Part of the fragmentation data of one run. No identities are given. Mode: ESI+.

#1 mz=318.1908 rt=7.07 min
Mass,Intensity
113.060,102
157.023,53
230.282,42
255.182,99
260.182,38
273.204,154
276.968,66
283.273,33
300.270,190
301.156,999

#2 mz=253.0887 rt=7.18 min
Mass,Intensity
123.133,49
141.000,66
169.135,55
193.093,114
195.092,219
197.113,89
207.259,104
211.003,481
217.194,306
235.164,999

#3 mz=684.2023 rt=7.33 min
Mass,Intensity
149.045,279
221.084,376
225.043,318
239.095,158
285.009,184
299.061,126
341.017,675
355.069,574
359.028,999
429.088,320

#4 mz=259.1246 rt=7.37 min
Mass,Intensity
175.049,181
198.994,377
203.182,273
213.151,154
216.108,151
217.112,327
218.109,476
241.234,999
242.304,380
244.243,110

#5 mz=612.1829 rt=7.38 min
Mass,Intensity
149.045,248
221.084,266
223.081,174
281.051,126
285.009,316
287.006,206
299.062,143
355.069,621
356.070,340
357.067,999

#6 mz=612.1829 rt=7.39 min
Mass,Intensity
221.065,61
281.020,52
355.049,555
356.039,473
357.030,999
373.180,61
427.373,53
556.096,80
579.206,134
594.372,56

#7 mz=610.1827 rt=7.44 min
Mass,Intensity
149.045,172
221.084,291
239.095,125
281.051,160
285.009,282
299.062,185
355.070,999
400.984,109
415.036,99
418.995,67

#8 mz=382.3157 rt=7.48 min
Mass,Intensity
103.007,999
175.075,554
319.318,36
337.218,270
346.367,95
347.348,62
364.306,222
365.359,138

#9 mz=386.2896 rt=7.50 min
Mass,Intensity
165.126,212
183.123,574
189.149,148
207.184,161
309.158,249
323.236,472
327.175,488
341.195,999
368.140,264
369.277,165

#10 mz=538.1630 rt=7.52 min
Mass,Intensity
149.045,816
151.042,215
281.051,665
282.051,292
283.048,712
299.061,768
300.062,348
301.058,999
346.974,296
417.034,768

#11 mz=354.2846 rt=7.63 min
Mass,Intensity
103.063,999
175.058,691
266.971,35
309.163,108
336.285,129
337.193,400

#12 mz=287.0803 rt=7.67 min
Mass,Intensity
177.044,999
224.984,50
227.131,144
231.117,52
241.169,48
242.043,124
245.174,148
259.197,57
269.135,543
270.164,146

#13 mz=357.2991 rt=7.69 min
Mass,Intensity
113.095,130
115.011,441
133.075,269
227.008,205
245.100,999
269.131,104
294.240,98
312.240,141
339.127,201
339.970,167

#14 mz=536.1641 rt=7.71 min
Mass,Intensity
149.045,592
167.055,137
221.084,126
223.063,112
281.051,828
299.061,999
341.017,113
344.976,223
359.028,151
415.036,472

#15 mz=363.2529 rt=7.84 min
Mass,Intensity
99.087,358
149.031,215
247.004,999
265.179,150
285.263,31
303.148,69
318.200,65
345.183,225
346.096,75
363.251,33

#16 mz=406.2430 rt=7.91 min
Mass,Intensity
99.106,182
182.993,198
276.145,939
343.209,962
361.153,425
362.287,147
364.149,152
371.221,188
388.223,999
389.213,433

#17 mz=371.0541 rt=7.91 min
Mass,Intensity
116.968,131
129.055,35
195.036,999
268.949,81
285.009,53
310.996,102
329.007,116
353.044,39
355.069,67
371.054,55

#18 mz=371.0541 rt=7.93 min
Mass,Intensity
128.964,236
147.002,159
194.916,80
241.075,243
259.106,959
268.285,77
326.320,54
328.974,374
353.257,179
355.028,999

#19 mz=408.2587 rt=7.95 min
Mass,Intensity
99.013,157
122.982,218
278.181,184
345.190,309
350.343,144
363.138,999
364.825,116
390.283,875
391.352,323
400.040,479

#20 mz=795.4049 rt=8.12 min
Mass,Intensity
185.086,167
187.116,130
199.140,30
331.268,999
332.165,65
609.304,304
610.315,48
663.412,61

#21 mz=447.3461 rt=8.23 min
Mass,Intensity
141.089,207
289.143,304
307.259,87
391.117,999
391.980,57
429.470,34
431.091,324

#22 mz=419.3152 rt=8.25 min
Mass,Intensity
71.098,89
127.043,614
149.038,137
265.262,69
275.086,999
293.106,326
301.212,98
356.312,70
383.268,77
401.238,261

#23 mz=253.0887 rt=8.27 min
Mass,Intensity
111.090,108
143.115,82
169.082,109
193.115,170
194.994,268
197.185,112
207.222,143
210.995,303
217.261,301
235.237,999

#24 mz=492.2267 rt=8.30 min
Mass,Intensity
411.228,48
429.324,107
434.383,43
447.260,999
447.999,39
473.730,32
474.440,178
475.248,96

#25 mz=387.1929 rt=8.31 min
Mass,Intensity
175.015,107
176.019,57
231.078,49
232.081,44
275.068,54
276.071,72
331.130,244
332.134,999

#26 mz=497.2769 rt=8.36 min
Mass,Intensity
111.101,999
433.490,100
434.328,181
439.378,127
441.187,274
442.120,99
452.289,251
465.344,110
479.440,718
480.436,293

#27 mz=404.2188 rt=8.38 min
Mass,Intensity
125.046,103
169.057,94
325.321,147
329.238,78
341.257,992
359.214,999
360.021,125
369.384,152
386.352,529
387.268,270

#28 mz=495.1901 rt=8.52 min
Mass,Intensity
127.015,94
179.046,120
181.026,333
195.041,125
255.170,77
283.109,187
313.119,533
369.182,952
439.127,999
495.189,707

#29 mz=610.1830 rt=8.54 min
Mass,Intensity
149.045,487
221.084,629
239.094,232
266.998,195
281.051,322
285.009,999
299.061,446
344.975,162
355.069,905
400.983,299

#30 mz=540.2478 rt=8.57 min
Mass,Intensity
181.026,39
195.041,31
283.109,41
313.119,135
369.182,346
439.127,574
495.189,999

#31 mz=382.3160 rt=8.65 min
Mass,Intensity
103.006,999
174.984,531
319.250,33
322.085,35
324.280,36
337.161,350
364.268,155
365.222,43

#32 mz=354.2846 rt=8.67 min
Mass,Intensity
103.073,999
175.000,705
309.187,73
336.367,96
337.231,341

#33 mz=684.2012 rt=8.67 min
Mass,Intensity
149.045,277
221.084,401
225.042,292
239.094,168
281.051,123
285.010,194
341.017,678
355.069,619
359.028,999
429.088,357

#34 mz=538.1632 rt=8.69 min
Mass,Intensity
149.045,999
151.042,300
281.051,628
282.051,369
283.048,670
299.061,819
300.062,402
301.059,933
346.973,388
417.035,559

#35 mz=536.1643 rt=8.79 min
Mass,Intensity
149.045,583
167.055,110
221.084,127
223.063,104
281.051,788
299.061,999
341.017,110
344.976,226
359.028,148
415.036,452

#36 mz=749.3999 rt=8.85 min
Mass,Intensity
116.071,131
139.123,38
185.128,999
187.144,78
199.144,49
230.186,201
285.227,41
506.206,109
520.221,116
749.398,42

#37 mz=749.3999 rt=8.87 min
Mass,Intensity
185.008,350
230.151,180
520.228,169
563.272,234
565.268,405
603.324,625
605.414,145
617.413,999
674.377,353
731.379,154

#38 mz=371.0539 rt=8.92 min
Mass,Intensity
116.968,140
129.055,31
195.036,999
268.949,84
285.009,42
310.997,90
329.007,106
353.043,34
355.070,59
371.054,63

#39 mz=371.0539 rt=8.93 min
Mass,Intensity
129.051,234
146.981,173
194.972,124
241.030,284
259.100,999
311.125,76
326.296,79
329.034,474
353.155,217
355.044,974

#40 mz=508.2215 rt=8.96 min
Mass,Intensity
122.061,119
421.237,226
423.725,39
445.369,119
448.109,45
463.090,999
464.250,70
489.658,115
490.473,168
491.335,134

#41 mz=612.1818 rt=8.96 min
Mass,Intensity
149.045,234
221.084,293
285.009,197
287.007,187
299.061,143
301.059,132
355.069,640
356.070,364
357.067,999
402.982,140

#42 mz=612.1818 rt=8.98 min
Mass,Intensity
220.994,52
355.033,492
356.008,400
357.031,999
357.927,56
549.440,50
567.463,82
579.319,75
594.508,58
595.248,75

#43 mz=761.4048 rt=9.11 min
Mass,Intensity
199.054,95
201.091,249
242.172,111
297.221,48
505.168,62
520.094,52
576.659,47
615.381,100
617.379,503
619.367,999

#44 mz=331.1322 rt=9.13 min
Mass,Intensity
174.978,570
185.067,814
199.146,167
231.023,322
252.928,376
254.967,262
256.136,226
271.223,206
275.039,999
313.215,344

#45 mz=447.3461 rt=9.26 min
Mass,Intensity
99.109,91
141.074,299
289.128,515
307.147,138
353.198,631
354.177,83
391.162,999
392.137,119
429.209,97
431.098,424

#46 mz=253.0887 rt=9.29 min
Mass,Intensity
169.123,64
193.122,73
195.066,235
197.143,78
207.208,178
209.177,52
211.001,327
217.149,382
235.185,999
236.036,53

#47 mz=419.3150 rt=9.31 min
Mass,Intensity
127.145,704
149.092,127
265.304,124
275.049,999
293.246,460
356.314,170
373.696,88
374.395,185
401.218,202
402.100,126

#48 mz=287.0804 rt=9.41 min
Mass,Intensity
175.126,47
176.978,999
189.011,51
205.095,32
227.062,172
231.046,54
242.092,134
252.120,51
269.188,392
270.235,163

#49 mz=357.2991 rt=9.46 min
Mass,Intensity
113.061,180
114.985,461
133.014,172
227.132,134
245.096,999
297.186,68
311.309,63
312.205,167
339.134,218
340.141,105

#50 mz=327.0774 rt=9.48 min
Mass,Intensity
104.979,291
174.953,67
204.967,47
250.930,999
267.176,43
284.976,38
309.327,119
327.074,44

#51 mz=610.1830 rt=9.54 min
Mass,Intensity
149.045,179
221.084,289
239.095,118
281.051,146
285.009,292
299.061,194
355.069,999
400.984,114
415.037,95
418.994,61

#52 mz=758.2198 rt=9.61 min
Mass,Intensity
149.045,555
184.073,374
221.083,436
281.051,758
299.061,999
341.017,455
355.069,619
359.028,679
415.036,565
429.088,385

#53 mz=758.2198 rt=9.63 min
Mass,Intensity
281.032,858
340.962,115
355.135,141
415.062,109
429.012,500
503.123,999
548.455,63
592.534,114
636.467,65
736.089,102

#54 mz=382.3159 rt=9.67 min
Mass,Intensity
103.091,999
175.037,487
319.294,43
337.241,228
364.163,163
365.317,84

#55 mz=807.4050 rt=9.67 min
Mass,Intensity
116.070,287
130.086,72
159.112,157
197.128,88
199.144,787
201.159,999
268.201,46
343.233,673
661.299,156
663.316,38

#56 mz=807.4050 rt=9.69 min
Mass,Intensity
199.076,423
201.053,171
343.190,683
622.627,149
661.414,296
663.331,114
706.436,103
732.430,999
733.383,116
789.689,98

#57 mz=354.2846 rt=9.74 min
Mass,Intensity
103.038,999
175.047,729
309.112,66
336.173,62
337.275,378

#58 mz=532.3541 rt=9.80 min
Mass,Intensity
319.110,38
375.172,999
431.234,782
487.296,270
532.354,45

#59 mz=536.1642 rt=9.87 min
Mass,Intensity
149.045,556
167.055,112
221.084,128
223.063,103
281.051,822
299.061,999
341.017,111
344.976,228
359.028,150
415.036,443

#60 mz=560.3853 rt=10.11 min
Mass,Intensity
417.272,302
437.350,215
461.239,380
462.346,120
487.391,148
497.403,412
515.378,761
542.411,569
543.341,999
551.968,539

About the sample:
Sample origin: Mus musculus
Mass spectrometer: LTQ Orbitrap Velos Pro
Material: lung
Time: 1 days
Method: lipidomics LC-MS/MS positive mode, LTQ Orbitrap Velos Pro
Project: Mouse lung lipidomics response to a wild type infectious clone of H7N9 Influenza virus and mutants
